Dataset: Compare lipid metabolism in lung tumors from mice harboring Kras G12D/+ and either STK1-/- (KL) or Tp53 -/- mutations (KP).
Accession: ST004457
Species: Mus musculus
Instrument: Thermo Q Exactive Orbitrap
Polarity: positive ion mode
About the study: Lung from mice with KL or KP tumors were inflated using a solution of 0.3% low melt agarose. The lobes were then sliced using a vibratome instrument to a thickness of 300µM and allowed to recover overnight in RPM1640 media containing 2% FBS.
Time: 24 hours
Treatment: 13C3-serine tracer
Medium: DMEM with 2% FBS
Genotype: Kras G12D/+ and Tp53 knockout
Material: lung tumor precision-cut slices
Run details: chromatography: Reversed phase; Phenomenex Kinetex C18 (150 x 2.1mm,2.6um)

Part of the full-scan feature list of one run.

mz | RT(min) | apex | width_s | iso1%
782.545 | 10.88 | 3.8e6 | 5 | 23
768.517 | 10.88 | 2.0e6 | 5 | 48
806.532 | 10.88 | 1.5e6 | 5 | 66
806.565 | 10.88 | 7.6e5 | 5 | 46
1656.056 | 10.88 | 7.5e5 | 7 | 94
1540.006 | 10.88 | 6.6e5 | 4 | -
626.215 | 10.88 | 6.2e5 | 5 | -
823.561 | 10.88 | 5.6e5 | 5 | -
907.530 | 10.88 | 1.6e6 | 13 | 45
1209.746 | 10.88 | 7.6e5 | 7 | 107
844.614 | 10.88 | 7.0e5 | 5 | -
1244.785 | 10.89 | 1.5e6 | 6 | 56
862.625 | 10.89 | 1.3e6 | 6 | 54
723.661 | 10.89 | 6.7e5 | 9 | 62
787.522 | 10.90 | 4.0e6 | 12 | -
760.512 | 10.90 | 3.8e6 | 12 | 69
910.579 | 10.90 | 3.2e6 | 5 | 53
761.543 | 10.90 | 2.2e6 | 5 | 39
744.517 | 10.90 | 1.3e6 | 6 | 51
691.510 | 10.90 | 1.2e6 | 12 | -
799.559 | 10.90 | 1.0e6 | 5 | 58
729.506 | 10.90 | 7.9e5 | 5 | -
524.350 | 10.90 | 6.8e5 | 3 | -
763.522 | 10.91 | 3.5e6 | 13 | -
566.418 | 10.91 | 2.4e6 | 5 | 34
782.531 | 10.92 | 3.1e6 | 4 | 53
758.533 | 10.92 | 2.2e6 | 5 | 45
737.639 | 10.92 | 8.2e5 | 10 | 67
1024.677 | 10.92 | 7.1e5 | 5 | 74
804.516 | 10.92 | 6.2e5 | 3 | -
612.592 | 10.93 | 4.1e6 | 21 | -
1249.739 | 10.93 | 1.8e6 | 5 | 51
821.533 | 10.93 | 1.5e6 | 5 | 52
796.548 | 10.93 | 9.1e5 | 6 | -
638.475 | 10.93 | 5.8e5 | 12 | -
838.559 | 10.94 | 4.3e6 | 5 | 47
871.758 | 10.94 | 1.2e6 | 26 | -
714.506 | 10.94 | 9.6e5 | 10 | 61
935.779 | 10.94 | 6.6e5 | 19 | -
757.575 | 10.95 | 4.7e6 | 5 | 41
563.503 | 10.95 | 3.3e6 | 6 | 40
735.517 | 10.95 | 6.4e5 | 5 | 38
613.595 | 10.95 | 1.7e6 | 22 | 26
776.522 | 10.95 | 1.1e6 | 7 | 46
819.515 | 10.95 | 9.0e5 | 5 | 57
676.529 | 10.95 | 7.6e5 | 5 | 33
929.757 | 10.95 | 5.7e5 | 14 | 57
797.532 | 10.96 | 5.6e6 | 5 | 46
677.692 | 10.96 | 2.7e6 | 4 | 55
990.957 | 10.96 | 1.8e6 | 5 | 61
713.511 | 10.96 | 1.6e6 | 5 | 30
764.525 | 10.96 | 1.2e6 | 8 | -
931.851 | 10.96 | 1.1e6 | 55 | -
829.563 | 10.96 | 1.1e6 | 5 | -
752.543 | 10.96 | 1.0e6 | 5 | -
705.554 | 10.96 | 7.4e5 | 5 | -
828.704 | 10.96 | 7.1e5 | 5 | 48
905.756 | 10.97 | 3.7e6 | 16 | 59
731.521 | 10.97 | 1.3e6 | 5 | 37
701.689 | 10.97 | 1.1e6 | 4 | 58
1223.124 | 10.97 | 8.1e5 | 4 | 89
690.506 | 10.98 | 3.0e6 | 12 | -
888.592 | 10.98 | 1.7e6 | 7 | 55
749.532 | 10.98 | 1.4e6 | 5 | 44
811.559 | 10.98 | 9.4e5 | 5 | 53
794.533 | 10.98 | 7.4e5 | 5 | 35
933.772 | 10.98 | 5.6e5 | 36 | -
811.532 | 10.99 | 3.0e6 | 7 | -
637.519 | 10.99 | 2.1e6 | 5 | 51
914.574 | 10.99 | 1.8e6 | 6 | 56
897.549 | 10.99 | 1.2e6 | 5 | 49
1451.032 | 10.99 | 1.1e6 | 6 | 79
834.528 | 10.99 | 9.3e5 | 9 | -
1475.032 | 10.99 | 6.6e5 | 6 | 82
787.559 | 11.00 | 7.4e5 | 6 | -
802.520 | 11.00 | 7.2e5 | 6 | -
753.543 | 11.01 | 3.6e6 | 10 | 41
911.564 | 11.01 | 1.3e6 | 7 | 61
808.547 | 11.01 | 8.2e5 | 4 | 55
770.533 | 11.01 | 6.2e5 | 4 | -
719.569 | 11.01 | 6.0e5 | 5 | -
1356.006 | 11.02 | 6.1e6 | 4 | 91
873.548 | 11.02 | 3.6e6 | 5 | 59
866.575 | 11.02 | 2.1e6 | 4 | 51
849.549 | 11.02 | 1.5e6 | 5 | 58
891.536 | 11.02 | 1.0e6 | 5 | 53
1458.038 | 11.02 | 6.8e5 | 3 | 92
605.550 | 11.02 | 5.7e5 | 10 | -
1425.017 | 11.02 | 5.4e5 | 6 | 90
890.575 | 11.02 | 4.8e6 | 5 | 58
705.722 | 11.02 | 3.7e6 | 4 | 49
837.642 | 11.02 | 1.5e6 | 6 | 60
881.595 | 11.02 | 9.0e5 | 4 | 41
784.548 | 11.02 | 8.1e5 | 6 | -
877.634 | 11.02 | 7.4e5 | 4 | -
716.463 | 11.02 | 7.0e5 | 5 | 46
589.519 | 11.03 | 4.2e6 | 9 | 40
730.528 | 11.03 | 1.8e6 | 11 | -
1081.699 | 11.04 | 2.7e6 | 5 | 59
821.553 | 11.04 | 1.5e6 | 5 | 53
862.580 | 11.04 | 1.3e6 | 3 | 48
561.524 | 11.04 | 1.1e6 | 5 | 54
854.646 | 11.04 | 1.0e6 | 5 | -
703.707 | 11.04 | 8.9e5 | 4 | 48
867.536 | 11.04 | 7.9e5 | 5 | 46
513.537 | 11.04 | 6.5e5 | 5 | -
1016.973 | 11.04 | 6.3e5 | 4 | 66
1249.142 | 11.04 | 5.8e5 | 4 | -
731.738 | 11.05 | 5.9e6 | 4 | 53
696.475 | 11.05 | 2.7e6 | 5 | 59
912.592 | 11.05 | 7.9e5 | 13 | -
1401.017 | 11.06 | 4.1e6 | 4 | 80
748.548 | 11.06 | 3.0e6 | 9 | 45
613.271 | 11.06 | 2.9e6 | 5 | 27
745.498 | 11.07 | 5.0e6 | 5 | 43
1446.027 | 11.07 | 3.3e6 | 4 | 92
949.700 | 11.07 | 1.0e6 | 4 | 76
948.331 | 11.07 | 9.5e5 | 8 | 43
1468.010 | 11.07 | 7.5e5 | 3 | 79
1463.054 | 11.07 | 6.3e5 | 4 | -
1250.145 | 11.07 | 5.8e5 | 4 | -
765.527 | 11.07 | 5.4e5 | 10 | -
1065.704 | 11.08 | 1.9e6 | 5 | 53
775.548 | 11.08 | 1.1e6 | 8 | -
636.459 | 11.08 | 7.1e5 | 7 | 49
572.431 | 11.08 | 6.7e5 | 5 | -
1560.058 | 11.08 | 2.4e6 | 4 | 91
840.575 | 11.08 | 1.9e6 | 6 | 65
658.525 | 11.08 | 1.2e6 | 4 | 54
772.548 | 11.08 | 1.2e6 | 8 | 57
788.528 | 11.08 | 9.9e5 | 4 | -
1674.090 | 11.08 | 7.0e5 | 4 | 117
1583.044 | 11.08 | 5.8e5 | 4 | 84
947.524 | 11.08 | 5.4e5 | 6 | 85
710.475 | 11.08 | 5.4e5 | 5 | -
805.536 | 11.09 | 2.3e6 | 5 | -
823.548 | 11.09 | 1.7e6 | 4 | 50
776.522 | 11.09 | 1.4e6 | 6 | 54
536.277 | 11.09 | 8.3e5 | 4 | -
1424.069 | 11.09 | 6.0e5 | 3 | 104
657.235 | 11.10 | 2.1e6 | 5 | 42
793.548 | 11.10 | 2.1e6 | 5 | -
649.401 | 11.10 | 1.5e6 | 5 | 52
852.577 | 11.10 | 1.3e6 | 6 | 68
739.526 | 11.10 | 1.3e6 | 8 | -
928.832 | 11.10 | 1.1e6 | 13 | -
790.539 | 11.11 | 2.3e6 | 6 | 56
709.609 | 11.11 | 2.2e6 | 5 | -
802.538 | 11.11 | 1.8e6 | 6 | 51
786.529 | 11.11 | 1.6e6 | 11 | -
723.539 | 11.11 | 1.6e6 | 5 | 55
778.559 | 11.11 | 1.4e6 | 5 | 43
789.537 | 11.11 | 1.1e6 | 6 | -
1032.729 | 11.11 | 1.1e6 | 5 | -
761.532 | 11.11 | 1.0e6 | 4 | -
960.532 | 11.11 | 9.8e5 | 4 | 97
732.598 | 11.11 | 9.4e5 | 5 | 62
802.559 | 11.11 | 7.7e5 | 6 | 67
916.590 | 11.11 | 7.0e5 | 4 | -
895.570 | 11.11 | 5.7e5 | 3 | -
810.528 | 11.12 | 2.6e6 | 16 | -
1229.773 | 11.12 | 2.0e6 | 5 | 62
530.288 | 11.12 | 1.2e6 | 4 | 32
799.549 | 11.12 | 1.2e6 | 4 | 36
639.535 | 11.12 | 7.8e5 | 5 | -
664.491 | 11.12 | 7.7e5 | 10 | -
1015.724 | 11.12 | 6.7e5 | 6 | 60
796.548 | 11.12 | 6.6e5 | 10 | 60
871.570 | 11.13 | 5.4e6 | 5 | 54
769.549 | 11.13 | 4.7e6 | 4 | 46
1024.678 | 11.13 | 4.2e6 | 5 | 70
512.277 | 11.13 | 1.8e6 | 4 | 37
794.553 | 11.13 | 1.4e6 | 9 | -
659.512 | 11.13 | 1.0e6 | 5 | 48
568.303 | 11.13 | 9.3e5 | 4 | 44
774.504 | 11.13 | 7.9e5 | 3 | -
955.610 | 11.13 | 7.0e5 | 5 | -
924.270 | 11.13 | 6.9e5 | 4 | -
611.540 | 11.14 | 4.2e6 | 6 | 47
757.537 | 11.14 | 1.3e6 | 8 | -
1428.036 | 11.14 | 9.0e5 | 5 | 49
925.271 | 11.14 | 6.7e5 | 5 | 71
814.541 | 11.14 | 6.6e5 | 6 | -
583.508 | 11.15 | 1.6e6 | 5 | 43
799.531 | 11.15 | 7.6e5 | 8 | -
544.303 | 11.15 | 1.9e6 | 5 | -
1586.073 | 11.15 | 1.2e6 | 4 | 83
783.565 | 11.15 | 9.4e5 | 4 | 36
954.607 | 11.15 | 8.9e5 | 6 | -
679.448 | 11.16 | 5.3e6 | 5 | 46
708.553 | 11.16 | 1.9e6 | 6 | 50
1427.033 | 11.16 | 1.2e6 | 4 | -
526.293 | 11.16 | 1.1e6 | 4 | -
1520.039 | 11.16 | 9.1e5 | 4 | 111
1450.087 | 11.16 | 8.2e5 | 4 | 87
767.543 | 11.17 | 1.8e6 | 6 | -
1470.055 | 11.17 | 1.4e6 | 4 | 80
1515.086 | 11.17 | 1.2e6 | 4 | 101
698.557 | 11.17 | 1.1e6 | 7 | 34
1612.091 | 11.17 | 9.0e5 | 6 | -
